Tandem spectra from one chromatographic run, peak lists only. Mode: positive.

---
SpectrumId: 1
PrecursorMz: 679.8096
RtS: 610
m_z: [87.043, 273.189, 337.105, 338.105, 365.136, 366.142, 445.267, 663.454, 676.446, 676.785, 677.114, 677.413, 677.449, 677.789]
intensity: [4, 5, 51, 8, 100, 19, 6, 6, 7, 20, 25, 31, 22, 16]

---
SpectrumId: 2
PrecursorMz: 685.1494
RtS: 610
m_z: [81.031, 87.043, 117.091, 175.133, 215.146, 233.176, 244.166, 248.167, 305.872, 325.220, 447.293, 505.332, 679.460, 685.149]
intensity: [35, 40, 75, 49, 37, 28, 29, 33, 35, 32, 36, 31, 40, 100]

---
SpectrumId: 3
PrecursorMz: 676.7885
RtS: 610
m_z: [87.042, 99.080, 115.075, 117.090, 175.132, 185.117, 247.827, 267.175, 337.104, 338.109, 365.136, 366.135, 524.839, 676.783]
intensity: [6, 4, 4, 7, 5, 4, 5, 5, 46, 5, 100, 9, 4, 32]

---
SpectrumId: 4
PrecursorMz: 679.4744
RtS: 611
m_z: [117.090, 157.120, 233.176, 247.832, 337.103, 338.109, 351.229, 365.135, 366.141, 445.271, 676.789, 677.119, 677.412, 677.795]
intensity: [6, 5, 4, 4, 38, 13, 4, 100, 22, 5, 22, 32, 28, 7]

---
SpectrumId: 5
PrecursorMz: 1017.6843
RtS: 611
m_z: [87.044, 117.090, 447.285, 621.425, 679.455, 680.455, 795.552, 853.597, 854.592, 1008.217, 1014.247, 1015.216, 1015.706, 1017.696]
intensity: [5, 5, 3, 4, 5, 4, 5, 3, 3, 4, 7, 18, 30, 100]

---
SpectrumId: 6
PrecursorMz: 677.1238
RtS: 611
m_z: [117.091, 157.119, 233.177, 247.826, 337.105, 338.113, 365.137, 366.138, 380.255, 447.290, 545.363, 554.381, 675.446, 677.122]
intensity: [10, 5, 6, 5, 49, 10, 100, 16, 5, 7, 5, 5, 10, 29]

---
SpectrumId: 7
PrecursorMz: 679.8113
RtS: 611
m_z: [117.091, 233.174, 247.829, 305.870, 337.104, 338.105, 365.136, 366.141, 367.140, 676.792, 677.124, 677.405, 677.454, 677.790]
intensity: [8, 6, 9, 5, 46, 9, 100, 18, 5, 19, 35, 31, 22, 6]

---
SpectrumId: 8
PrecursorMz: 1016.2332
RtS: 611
m_z: [87.045, 117.089, 203.125, 233.173, 505.336, 563.378, 621.422, 680.481, 737.510, 795.542, 854.579, 995.180, 995.704, 1016.235]
intensity: [25, 42, 18, 22, 26, 18, 27, 15, 31, 17, 23, 44, 20, 100]

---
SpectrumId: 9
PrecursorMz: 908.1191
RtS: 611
m_z: [101.074, 157.121, 242.282, 337.101, 863.599, 884.596, 885.112, 885.610, 887.642, 903.622, 905.135, 905.648, 906.128, 908.120]
intensity: [8, 10, 5, 7, 12, 11, 9, 5, 5, 7, 22, 18, 15, 100]

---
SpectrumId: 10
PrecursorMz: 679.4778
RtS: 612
m_z: [87.044, 115.077, 175.134, 337.103, 338.109, 365.135, 366.139, 371.243, 438.288, 663.454, 676.786, 677.119, 677.403, 677.457]
intensity: [7, 6, 8, 47, 10, 100, 23, 6, 7, 7, 17, 30, 21, 20]

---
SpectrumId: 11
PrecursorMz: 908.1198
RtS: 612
m_z: [115.077, 131.069, 264.195, 338.136, 360.258, 874.086, 884.614, 885.113, 885.621, 903.618, 905.149, 905.637, 906.138, 908.118]
intensity: [4, 4, 4, 5, 5, 5, 5, 11, 5, 8, 27, 31, 20, 100]

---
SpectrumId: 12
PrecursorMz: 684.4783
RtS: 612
m_z: [81.031, 87.044, 117.088, 175.132, 186.122, 247.831, 267.176, 305.869, 325.222, 409.270, 438.290, 496.330, 505.334, 679.464]
intensity: [72, 62, 82, 41, 45, 54, 78, 49, 46, 41, 66, 43, 65, 100]

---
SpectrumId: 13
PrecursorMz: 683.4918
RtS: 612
m_z: [81.032, 87.043, 117.091, 175.132, 267.179, 337.107, 365.135, 366.142, 438.290, 447.290, 505.332, 621.411, 679.467, 680.465]
intensity: [62, 77, 82, 72, 98, 67, 92, 100, 67, 72, 72, 95, 87, 79]

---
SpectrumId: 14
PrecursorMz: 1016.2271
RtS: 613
m_z: [87.044, 99.079, 101.096, 621.417, 679.449, 735.486, 737.513, 795.548, 911.638, 994.680, 995.180, 1012.724, 1014.259, 1016.225]
intensity: [15, 15, 8, 19, 13, 9, 11, 9, 10, 7, 14, 7, 9, 100]

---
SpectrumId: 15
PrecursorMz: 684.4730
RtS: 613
m_z: [81.031, 87.044, 99.080, 117.091, 175.134, 186.123, 247.834, 267.176, 447.291, 505.327, 554.881, 563.382, 621.416, 679.466]
intensity: [48, 100, 71, 96, 78, 97, 45, 83, 67, 66, 44, 58, 73, 85]

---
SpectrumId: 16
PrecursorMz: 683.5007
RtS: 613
m_z: [99.080, 117.091, 186.125, 215.149, 305.870, 338.109, 365.141, 366.138, 447.292, 467.309, 496.333, 505.336, 621.419, 679.466]
intensity: [81, 59, 79, 65, 58, 61, 76, 75, 100, 69, 88, 74, 59, 62]

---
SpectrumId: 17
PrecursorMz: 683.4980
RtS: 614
m_z: [99.079, 117.091, 175.132, 186.123, 325.217, 365.137, 366.137, 409.267, 447.293, 467.311, 496.335, 505.332, 621.415, 679.469]
intensity: [45, 100, 75, 44, 45, 58, 64, 50, 73, 67, 47, 63, 57, 54]

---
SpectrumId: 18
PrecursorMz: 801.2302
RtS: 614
m_z: [81.030, 87.044, 101.069, 117.092, 175.130, 316.208, 561.346, 705.001, 797.620, 798.535, 799.066, 799.581, 799.635, 801.221]
intensity: [19, 21, 15, 29, 19, 24, 19, 15, 16, 16, 24, 31, 26, 100]

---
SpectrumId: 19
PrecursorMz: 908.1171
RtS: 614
m_z: [115.073, 365.139, 643.438, 687.139, 861.612, 884.606, 885.121, 885.609, 903.635, 905.139, 905.548, 905.641, 906.139, 908.118]
intensity: [6, 5, 5, 9, 6, 9, 20, 7, 17, 26, 7, 38, 16, 100]

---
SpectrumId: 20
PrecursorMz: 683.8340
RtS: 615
m_z: [87.043, 117.090, 175.132, 186.122, 286.860, 305.873, 380.250, 389.251, 447.295, 467.307, 505.335, 563.375, 621.423, 679.462]
intensity: [60, 95, 65, 53, 58, 68, 55, 79, 65, 83, 65, 55, 71, 100]

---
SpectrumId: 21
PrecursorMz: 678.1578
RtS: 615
m_z: [117.091, 186.124, 233.176, 267.177, 302.208, 337.106, 365.136, 366.140, 438.284, 438.790, 439.204, 495.267, 663.452, 664.455]
intensity: [14, 9, 10, 15, 9, 45, 100, 14, 14, 9, 12, 13, 26, 8]

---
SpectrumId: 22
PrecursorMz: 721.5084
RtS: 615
m_z: [337.105, 383.135, 438.283, 439.202, 551.331, 663.468, 664.451, 667.793, 685.435, 686.439, 719.499, 719.835, 720.008, 721.508]
intensity: [6, 7, 9, 8, 13, 12, 10, 8, 100, 13, 11, 10, 9, 27]

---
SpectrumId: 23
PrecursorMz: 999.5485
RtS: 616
m_z: [337.105, 338.108, 685.435, 686.440]
intensity: [100, 16, 16, 4]

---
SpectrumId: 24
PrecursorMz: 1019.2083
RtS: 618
m_z: [447.291, 621.423, 679.465, 737.506, 795.545, 911.630, 994.679, 1015.199, 1015.705, 1016.223, 1016.735, 1017.240, 1017.683, 1019.208]
intensity: [2, 2, 3, 2, 2, 2, 2, 3, 4, 9, 10, 6, 15, 100]

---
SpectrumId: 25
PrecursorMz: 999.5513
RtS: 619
m_z: [337.104, 338.108, 685.437, 686.437]
intensity: [100, 21, 20, 9]

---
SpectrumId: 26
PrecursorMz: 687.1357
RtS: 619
m_z: [117.091, 679.463, 685.151, 685.436, 687.137]
intensity: [3, 3, 4, 83, 100]

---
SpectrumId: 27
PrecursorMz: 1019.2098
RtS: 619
m_z: [117.091, 563.383, 621.422, 679.465, 737.501, 795.543, 853.592, 1015.196, 1015.708, 1016.225, 1016.732, 1017.233, 1017.686, 1019.210]
intensity: [2, 2, 2, 3, 2, 2, 2, 2, 3, 10, 12, 9, 14, 100]

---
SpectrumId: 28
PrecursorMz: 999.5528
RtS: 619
m_z: [337.104, 338.109, 685.436, 686.443, 687.440]
intensity: [100, 19, 18, 8, 3]

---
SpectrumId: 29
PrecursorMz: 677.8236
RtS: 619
m_z: [117.092, 247.830, 337.105, 365.134, 383.141, 438.292, 439.200, 447.297, 467.312, 495.264, 551.327, 607.392, 663.454, 664.450]
intensity: [20, 25, 50, 100, 21, 21, 30, 19, 25, 57, 39, 41, 76, 23]

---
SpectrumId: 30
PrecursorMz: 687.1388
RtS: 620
m_z: [81.030, 99.081, 117.090, 247.828, 267.177, 305.873, 447.293, 496.330, 505.337, 679.464, 685.153, 685.436, 687.138]
intensity: [2, 2, 2, 2, 2, 2, 2, 2, 2, 4, 4, 53, 100]

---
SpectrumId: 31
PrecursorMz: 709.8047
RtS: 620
m_z: [337.107, 365.137, 366.138, 495.276, 686.121, 686.798, 687.142, 687.468, 687.808, 705.804, 706.145, 706.484, 707.115, 707.490]
intensity: [11, 100, 17, 9, 11, 54, 74, 26, 26, 8, 26, 39, 8, 11]

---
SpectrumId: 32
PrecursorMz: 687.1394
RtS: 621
m_z: [99.080, 117.091, 186.124, 233.176, 247.830, 389.247, 438.287, 447.291, 563.376, 621.418, 679.464, 685.152, 685.436, 687.139]
intensity: [2, 2, 2, 2, 3, 2, 2, 2, 2, 2, 3, 4, 44, 100]

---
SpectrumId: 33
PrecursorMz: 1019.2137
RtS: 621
m_z: [87.044, 117.090, 621.422, 679.464, 795.547, 853.582, 911.628, 969.667, 1015.209, 1016.229, 1016.734, 1017.234, 1017.680, 1019.211]
intensity: [2, 2, 2, 3, 2, 2, 2, 2, 2, 11, 11, 7, 8, 100]

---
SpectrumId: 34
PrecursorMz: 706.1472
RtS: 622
m_z: [229.146, 337.103, 365.135, 366.136, 387.227, 389.253, 686.804, 687.136, 687.472, 687.805, 704.143, 704.406, 704.477, 706.149]
intensity: [8, 7, 100, 22, 7, 7, 49, 64, 32, 11, 11, 7, 19, 74]

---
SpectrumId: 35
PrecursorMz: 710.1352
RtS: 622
m_z: [365.135, 366.146, 686.803, 687.139, 687.465, 687.810, 688.139, 688.477, 706.151, 706.477, 706.812, 707.154, 707.488, 708.498]
intensity: [81, 23, 100, 78, 60, 26, 18, 16, 9, 43, 52, 14, 22, 10]

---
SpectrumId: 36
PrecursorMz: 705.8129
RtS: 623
m_z: [115.075, 117.092, 363.919, 365.135, 366.143, 437.295, 686.807, 687.136, 687.483, 687.810, 702.511, 703.538, 703.820, 705.811]
intensity: [5, 9, 7, 90, 9, 5, 31, 39, 16, 9, 5, 8, 13, 100]

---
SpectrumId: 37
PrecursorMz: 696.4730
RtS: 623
m_z: [157.124, 233.174, 285.847, 365.136, 414.302, 588.895, 679.458, 689.019, 692.450, 694.482, 694.573, 694.623, 694.795, 696.471]
intensity: [12, 12, 13, 12, 9, 10, 10, 11, 18, 11, 16, 9, 14, 100]

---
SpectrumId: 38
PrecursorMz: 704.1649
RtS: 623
m_z: [87.043, 99.080, 101.098, 305.864, 365.135, 447.284, 481.302, 503.326, 686.790, 687.126, 687.470, 700.486, 701.485, 702.501]
intensity: [11, 12, 7, 9, 100, 7, 6, 9, 15, 8, 9, 16, 10, 7]

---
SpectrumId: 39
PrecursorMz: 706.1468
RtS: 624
m_z: [87.044, 117.090, 200.120, 325.231, 365.135, 366.142, 447.297, 686.812, 687.139, 687.476, 687.811, 704.148, 704.501, 706.149]
intensity: [6, 12, 5, 5, 61, 17, 5, 14, 28, 20, 5, 7, 12, 100]

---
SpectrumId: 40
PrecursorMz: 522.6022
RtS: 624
m_z: [119.142, 190.904, 236.253, 236.997, 270.323, 271.313, 284.792, 337.110, 354.975, 418.310, 457.324, 462.306, 520.582, 522.598]
intensity: [1, 1, 1, 1, 2, 1, 1, 1, 1, 1, 1, 1, 3, 100]

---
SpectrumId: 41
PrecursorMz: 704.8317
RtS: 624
m_z: [87.042, 99.078, 115.074, 186.124, 233.175, 337.108, 365.137, 366.135, 525.353, 686.800, 687.139, 701.430, 702.483, 704.839]
intensity: [7, 9, 7, 7, 7, 8, 100, 11, 7, 26, 19, 8, 7, 8]

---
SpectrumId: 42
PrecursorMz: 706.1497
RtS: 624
m_z: [87.046, 117.091, 267.173, 365.137, 366.139, 563.377, 686.807, 687.137, 687.474, 687.794, 703.826, 704.156, 704.486, 706.150]
intensity: [5, 5, 6, 49, 11, 3, 22, 24, 11, 7, 8, 12, 16, 100]

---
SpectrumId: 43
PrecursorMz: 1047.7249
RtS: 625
m_z: [87.044, 297.200, 420.997, 620.399, 911.620, 1018.647, 1018.714, 1019.709, 1044.270, 1044.735, 1045.229, 1045.682, 1045.754, 1047.720]
intensity: [5, 5, 5, 5, 7, 5, 9, 6, 14, 18, 26, 5, 14, 100]

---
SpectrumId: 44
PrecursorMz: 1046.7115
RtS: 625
m_z: [87.045, 203.146, 561.348, 737.482, 1018.704, 1018.759, 1019.215, 1023.697, 1024.651, 1042.248, 1044.235, 1044.730, 1045.155, 1046.705]
intensity: [13, 5, 5, 5, 7, 6, 15, 5, 6, 6, 22, 34, 6, 100]

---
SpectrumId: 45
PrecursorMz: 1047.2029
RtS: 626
m_z: [87.044, 200.128, 233.175, 563.377, 1018.711, 1023.716, 1024.187, 1024.707, 1027.715, 1044.221, 1044.750, 1045.171, 1045.254, 1047.210]
intensity: [5, 6, 4, 4, 10, 5, 3, 6, 3, 11, 14, 5, 15, 100]

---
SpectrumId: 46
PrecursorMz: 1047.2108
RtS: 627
m_z: [87.044, 157.121, 337.098, 399.236, 563.375, 621.418, 851.573, 1023.711, 1024.204, 1042.749, 1044.229, 1044.731, 1045.234, 1047.210]
intensity: [17, 4, 4, 3, 3, 3, 4, 5, 7, 3, 14, 17, 28, 100]

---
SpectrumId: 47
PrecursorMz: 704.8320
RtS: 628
m_z: [81.030, 87.044, 99.081, 117.091, 233.173, 267.176, 302.204, 325.220, 365.133, 409.271, 438.290, 447.295, 467.311, 704.841]
intensity: [21, 58, 19, 35, 18, 20, 17, 24, 100, 16, 22, 23, 18, 37]

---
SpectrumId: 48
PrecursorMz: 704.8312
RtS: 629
m_z: [81.032, 87.045, 99.081, 117.090, 175.133, 186.126, 313.199, 325.223, 365.136, 505.339, 679.460, 686.808, 699.163, 704.827]
intensity: [31, 32, 41, 30, 29, 27, 24, 24, 100, 33, 29, 23, 23, 73]

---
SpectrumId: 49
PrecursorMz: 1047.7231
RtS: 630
m_z: [87.044, 99.080, 117.090, 447.284, 621.411, 737.498, 970.681, 1023.708, 1024.193, 1044.227, 1044.723, 1045.249, 1045.753, 1047.724]
intensity: [4, 2, 2, 3, 2, 2, 2, 3, 2, 7, 14, 16, 15, 100]

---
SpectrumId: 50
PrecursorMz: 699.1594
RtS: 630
m_z: [81.031, 87.045, 115.076, 117.088, 157.122, 244.171, 447.297, 525.361, 559.510, 560.520, 621.415, 696.133, 696.473, 696.804]
intensity: [49, 71, 30, 31, 28, 38, 41, 31, 34, 32, 27, 80, 100, 71]

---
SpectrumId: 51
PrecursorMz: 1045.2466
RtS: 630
m_z: [87.044, 117.093, 203.125, 563.375, 679.461, 795.540, 853.595, 969.672, 1023.695, 1024.205, 1042.260, 1042.747, 1043.277, 1045.242]
intensity: [32, 15, 24, 25, 26, 28, 27, 15, 25, 46, 17, 17, 19, 100]

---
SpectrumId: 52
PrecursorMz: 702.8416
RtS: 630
m_z: [87.044, 117.091, 233.174, 247.829, 267.176, 325.218, 365.137, 409.271, 467.308, 467.810, 505.336, 621.420, 679.461, 699.480]
intensity: [93, 57, 70, 75, 65, 61, 86, 58, 52, 75, 63, 65, 55, 100]

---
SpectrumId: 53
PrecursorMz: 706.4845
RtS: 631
m_z: [87.044, 117.090, 157.119, 175.132, 186.122, 365.136, 366.136, 621.413, 679.455, 703.821, 704.153, 704.494, 704.834, 706.484]
intensity: [2, 3, 2, 2, 3, 7, 3, 2, 3, 4, 4, 7, 6, 100]

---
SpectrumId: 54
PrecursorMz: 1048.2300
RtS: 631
m_z: [81.028, 87.043, 737.523, 795.526, 853.570, 1023.681, 1024.204, 1044.213, 1044.728, 1045.250, 1045.748, 1046.259, 1046.703, 1048.228]
intensity: [2, 4, 2, 2, 4, 2, 3, 6, 9, 13, 11, 6, 46, 100]

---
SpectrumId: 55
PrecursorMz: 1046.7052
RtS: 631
m_z: [87.044, 447.294, 487.321, 505.337, 621.412, 679.459, 737.508, 911.640, 969.671, 1024.205, 1043.257, 1044.221, 1044.727, 1046.709]
intensity: [9, 5, 4, 6, 5, 6, 4, 8, 6, 7, 4, 16, 21, 100]

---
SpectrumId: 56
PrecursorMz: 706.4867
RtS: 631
m_z: [117.089, 157.123, 175.133, 186.125, 325.218, 365.136, 409.269, 438.290, 467.308, 679.464, 704.148, 704.494, 704.832, 706.484]
intensity: [3, 2, 3, 2, 2, 5, 2, 3, 3, 2, 3, 7, 8, 100]

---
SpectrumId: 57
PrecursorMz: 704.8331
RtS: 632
m_z: [81.032, 117.092, 157.124, 233.172, 247.830, 365.137, 389.250, 409.267, 447.296, 505.335, 621.419, 679.463, 699.161, 704.834]
intensity: [28, 38, 33, 28, 31, 100, 36, 31, 30, 27, 29, 42, 28, 73]

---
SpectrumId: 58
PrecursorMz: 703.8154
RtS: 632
m_z: [87.043, 99.080, 101.096, 117.092, 325.219, 365.134, 389.249, 438.287, 467.308, 563.379, 621.418, 679.459, 698.828, 703.814]
intensity: [72, 59, 63, 87, 72, 100, 64, 60, 59, 78, 89, 85, 67, 91]

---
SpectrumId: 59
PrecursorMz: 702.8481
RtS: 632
m_z: [81.031, 87.045, 99.079, 117.090, 175.132, 186.122, 273.186, 365.135, 438.287, 447.295, 621.418, 679.457, 699.156, 699.469]
intensity: [62, 100, 54, 80, 79, 61, 63, 93, 59, 62, 73, 88, 55, 74]

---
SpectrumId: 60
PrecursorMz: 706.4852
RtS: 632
m_z: [117.090, 186.125, 247.830, 365.138, 366.140, 389.254, 409.266, 621.419, 679.457, 698.823, 704.148, 704.494, 704.836, 706.484]
intensity: [3, 2, 2, 6, 2, 2, 2, 2, 2, 2, 3, 5, 6, 100]

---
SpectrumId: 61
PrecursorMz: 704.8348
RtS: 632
m_z: [81.030, 87.044, 117.091, 175.132, 267.179, 305.873, 365.135, 389.251, 438.290, 467.310, 563.375, 621.421, 679.459, 704.838]
intensity: [33, 54, 48, 43, 41, 35, 77, 32, 34, 33, 32, 38, 49, 100]

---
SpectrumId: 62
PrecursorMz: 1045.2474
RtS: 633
m_z: [87.046, 117.091, 175.135, 371.238, 389.251, 505.336, 621.414, 679.452, 737.510, 795.543, 853.587, 911.621, 1024.706, 1045.254]
intensity: [72, 35, 31, 25, 32, 27, 37, 39, 33, 27, 29, 40, 32, 100]

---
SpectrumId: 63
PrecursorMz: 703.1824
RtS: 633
m_z: [117.089, 175.134, 215.144, 247.830, 325.221, 389.250, 438.286, 447.294, 467.312, 496.329, 505.332, 621.415, 679.462, 699.482]
intensity: [96, 74, 68, 80, 100, 75, 72, 67, 81, 74, 65, 69, 83, 68]

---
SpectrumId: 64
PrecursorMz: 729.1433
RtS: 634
m_z: [685.435, 686.432, 705.475, 705.803, 706.149, 706.491, 706.817, 707.149, 707.490, 725.154, 725.591, 725.821, 726.587, 727.473]
intensity: [100, 50, 9, 11, 57, 60, 39, 10, 10, 10, 24, 16, 9, 34]

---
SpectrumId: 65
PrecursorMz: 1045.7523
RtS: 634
m_z: [87.043, 157.121, 175.136, 505.333, 563.378, 621.422, 679.461, 737.511, 795.536, 853.589, 911.635, 1043.271, 1044.226, 1045.755]
intensity: [11, 6, 12, 9, 6, 8, 7, 14, 10, 8, 9, 7, 25, 100]

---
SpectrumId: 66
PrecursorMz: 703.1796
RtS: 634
m_z: [157.121, 175.133, 273.188, 305.874, 325.222, 389.254, 409.267, 438.290, 447.295, 496.330, 505.334, 525.350, 621.421, 679.457]
intensity: [56, 50, 54, 57, 54, 55, 62, 59, 60, 54, 100, 65, 55, 97]

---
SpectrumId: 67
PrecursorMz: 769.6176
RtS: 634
m_z: [226.952, 234.141, 265.727, 284.269, 285.799, 430.301, 487.306, 632.457, 706.815, 765.541, 767.599, 767.700, 767.885, 769.617]
intensity: [3, 3, 3, 4, 4, 3, 3, 4, 6, 3, 7, 4, 7, 100]

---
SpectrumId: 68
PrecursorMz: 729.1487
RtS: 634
m_z: [685.436, 686.440, 687.442, 706.151, 706.490, 706.817, 707.160, 725.486, 725.535, 725.588, 725.829, 726.596, 727.476, 727.586]
intensity: [100, 61, 12, 67, 78, 46, 17, 16, 9, 32, 13, 21, 32, 10]

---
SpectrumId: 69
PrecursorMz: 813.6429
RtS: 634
m_z: [117.094, 153.137, 203.132, 283.264, 671.961, 687.480, 706.490, 706.821, 707.152, 746.570, 811.606, 812.047, 812.078, 813.644]
intensity: [4, 3, 3, 4, 3, 3, 3, 5, 4, 3, 3, 4, 4, 100]

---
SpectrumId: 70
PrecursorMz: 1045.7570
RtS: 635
m_z: [99.082, 447.294, 505.339, 563.380, 621.419, 679.461, 737.505, 795.538, 911.634, 912.639, 1042.761, 1043.278, 1044.224, 1045.758]
intensity: [12, 8, 9, 11, 10, 12, 14, 13, 14, 11, 9, 12, 18, 100]

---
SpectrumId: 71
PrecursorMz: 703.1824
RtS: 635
m_z: [99.080, 117.091, 186.126, 247.829, 389.252, 438.289, 438.793, 447.293, 467.313, 496.330, 505.335, 563.374, 621.417, 679.461]
intensity: [73, 100, 63, 60, 84, 87, 58, 70, 59, 71, 77, 67, 86, 87]

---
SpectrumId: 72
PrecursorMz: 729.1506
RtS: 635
m_z: [685.439, 686.444, 687.442, 706.152, 706.489, 706.818, 707.152, 707.490, 725.499, 725.597, 725.831, 726.592, 727.469, 727.599]
intensity: [100, 49, 13, 83, 100, 54, 36, 18, 18, 27, 16, 25, 35, 19]

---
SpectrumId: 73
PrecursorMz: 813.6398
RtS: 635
m_z: [87.043, 117.089, 158.965, 265.862, 283.270, 337.102, 452.292, 706.815, 792.035, 809.607, 811.539, 811.635, 812.064, 813.650]
intensity: [13, 4, 5, 4, 7, 7, 4, 6, 8, 5, 5, 6, 9, 100]

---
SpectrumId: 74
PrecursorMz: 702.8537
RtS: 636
m_z: [99.080, 117.091, 215.146, 233.173, 244.168, 247.831, 305.871, 409.267, 447.290, 467.310, 505.334, 621.417, 679.464, 699.485]
intensity: [84, 100, 52, 52, 53, 51, 68, 57, 71, 65, 66, 58, 73, 65]

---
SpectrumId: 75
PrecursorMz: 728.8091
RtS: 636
m_z: [685.436, 686.443, 687.455, 706.150, 706.487, 706.816, 707.152, 707.500, 725.156, 725.496, 725.594, 725.835, 726.167, 726.595]
intensity: [100, 38, 13, 73, 73, 28, 24, 8, 25, 28, 56, 23, 16, 29]

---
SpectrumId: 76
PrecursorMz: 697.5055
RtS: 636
m_z: [99.081, 117.091, 186.121, 233.175, 247.830, 267.175, 305.872, 389.246, 447.288, 467.305, 496.333, 505.333, 525.350, 559.517]
intensity: [100, 98, 55, 48, 94, 76, 87, 72, 80, 65, 58, 64, 60, 45]

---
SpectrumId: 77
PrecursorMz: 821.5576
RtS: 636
m_z: [87.043, 203.130, 414.773, 559.512, 711.829, 802.864, 803.235, 818.245, 818.471, 818.605, 819.087, 819.588, 819.900, 821.555]
intensity: [35, 12, 9, 9, 10, 10, 9, 13, 9, 10, 11, 10, 31, 100]

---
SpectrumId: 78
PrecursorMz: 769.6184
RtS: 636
m_z: [283.271, 487.291, 505.362, 513.393, 518.568, 679.462, 700.482, 749.867, 765.663, 767.270, 767.541, 767.616, 767.776, 769.617]
intensity: [7, 4, 4, 4, 4, 5, 5, 6, 5, 4, 6, 5, 4, 100]

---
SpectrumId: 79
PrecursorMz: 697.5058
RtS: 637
m_z: [81.031, 99.080, 101.097, 117.092, 175.131, 233.177, 247.831, 273.183, 305.875, 380.248, 438.293, 447.295, 496.332, 525.354]
intensity: [52, 93, 46, 100, 73, 77, 79, 56, 65, 57, 58, 57, 67, 61]

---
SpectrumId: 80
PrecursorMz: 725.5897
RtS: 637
m_z: [87.043, 588.548, 685.375, 685.434, 686.442, 687.453, 706.146, 706.486, 706.825, 707.162, 708.170, 723.170, 723.513, 725.594]
intensity: [8, 5, 6, 100, 55, 8, 35, 61, 27, 14, 5, 7, 7, 70]

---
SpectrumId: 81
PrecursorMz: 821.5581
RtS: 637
m_z: [87.045, 175.135, 233.180, 337.110, 626.408, 706.499, 785.510, 803.554, 807.217, 818.264, 818.598, 819.901, 819.989, 821.551]
intensity: [63, 11, 10, 12, 10, 9, 10, 17, 11, 12, 11, 31, 17, 100]

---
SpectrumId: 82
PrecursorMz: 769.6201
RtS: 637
m_z: [90.980, 101.074, 618.749, 632.171, 706.143, 706.484, 706.812, 765.654, 766.505, 767.008, 767.426, 767.602, 768.036, 769.617]
intensity: [5, 4, 3, 3, 6, 4, 6, 4, 6, 3, 4, 3, 4, 100]

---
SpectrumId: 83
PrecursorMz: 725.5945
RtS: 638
m_z: [87.043, 663.471, 685.437, 686.442, 687.435, 706.154, 706.482, 706.822, 707.158, 722.518, 723.176, 723.510, 723.835, 725.593]
intensity: [16, 6, 100, 50, 11, 91, 76, 39, 23, 7, 14, 12, 9, 95]

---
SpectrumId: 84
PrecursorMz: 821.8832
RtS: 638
m_z: [87.043, 229.144, 296.187, 337.092, 706.487, 707.470, 806.888, 818.162, 818.257, 819.635, 819.898, 820.082, 820.241, 821.886]
intensity: [9, 9, 8, 8, 9, 8, 8, 7, 8, 9, 9, 12, 37, 100]

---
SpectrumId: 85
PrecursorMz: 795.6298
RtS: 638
m_z: [117.091, 485.294, 532.368, 560.517, 706.489, 758.009, 763.542, 791.544, 791.884, 792.033, 792.538, 793.495, 793.564, 795.634]
intensity: [7, 8, 5, 5, 6, 6, 5, 7, 5, 13, 9, 71, 16, 100]

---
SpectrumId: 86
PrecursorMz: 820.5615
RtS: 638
m_z: [87.045, 117.085, 153.134, 329.197, 389.204, 481.306, 510.334, 706.159, 816.562, 817.054, 817.455, 818.243, 818.592, 820.565]
intensity: [37, 21, 15, 16, 14, 18, 18, 30, 22, 26, 15, 17, 41, 100]

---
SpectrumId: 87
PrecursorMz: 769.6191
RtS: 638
m_z: [101.073, 131.029, 283.255, 284.276, 337.107, 706.147, 706.488, 706.825, 765.684, 766.545, 766.664, 767.529, 767.576, 769.618]
intensity: [2, 2, 3, 2, 3, 6, 4, 2, 4, 3, 2, 3, 3, 100]

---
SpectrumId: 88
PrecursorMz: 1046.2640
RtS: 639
m_z: [87.041, 447.294, 505.339, 563.379, 621.418, 679.464, 737.511, 738.510, 795.545, 911.636, 969.679, 970.675, 1044.728, 1046.257]
intensity: [29, 18, 25, 30, 35, 52, 26, 19, 51, 32, 23, 18, 31, 100]

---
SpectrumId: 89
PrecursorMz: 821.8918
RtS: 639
m_z: [117.092, 200.120, 287.186, 706.149, 706.500, 706.818, 786.865, 802.904, 818.223, 818.587, 819.537, 819.891, 820.243, 821.886]
intensity: [6, 9, 6, 10, 7, 7, 6, 11, 7, 8, 6, 20, 29, 100]

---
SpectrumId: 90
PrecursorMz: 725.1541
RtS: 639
m_z: [87.044, 99.081, 117.092, 685.438, 686.438, 687.446, 706.149, 706.491, 706.814, 707.157, 721.505, 723.185, 723.499, 725.158]
intensity: [12, 8, 10, 82, 30, 11, 57, 55, 18, 18, 8, 7, 26, 100]

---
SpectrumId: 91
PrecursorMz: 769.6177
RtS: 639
m_z: [101.069, 243.294, 283.233, 283.253, 283.280, 337.115, 642.512, 706.303, 706.484, 706.804, 706.939, 748.845, 765.493, 769.619]
intensity: [2, 2, 3, 3, 3, 3, 2, 3, 4, 3, 2, 2, 2, 100]

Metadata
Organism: Homo sapiens
Instrument: maXis
Sample: material: feces
Data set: Danone fermentation study
Keywords: fecal, fermentation, fermented foods
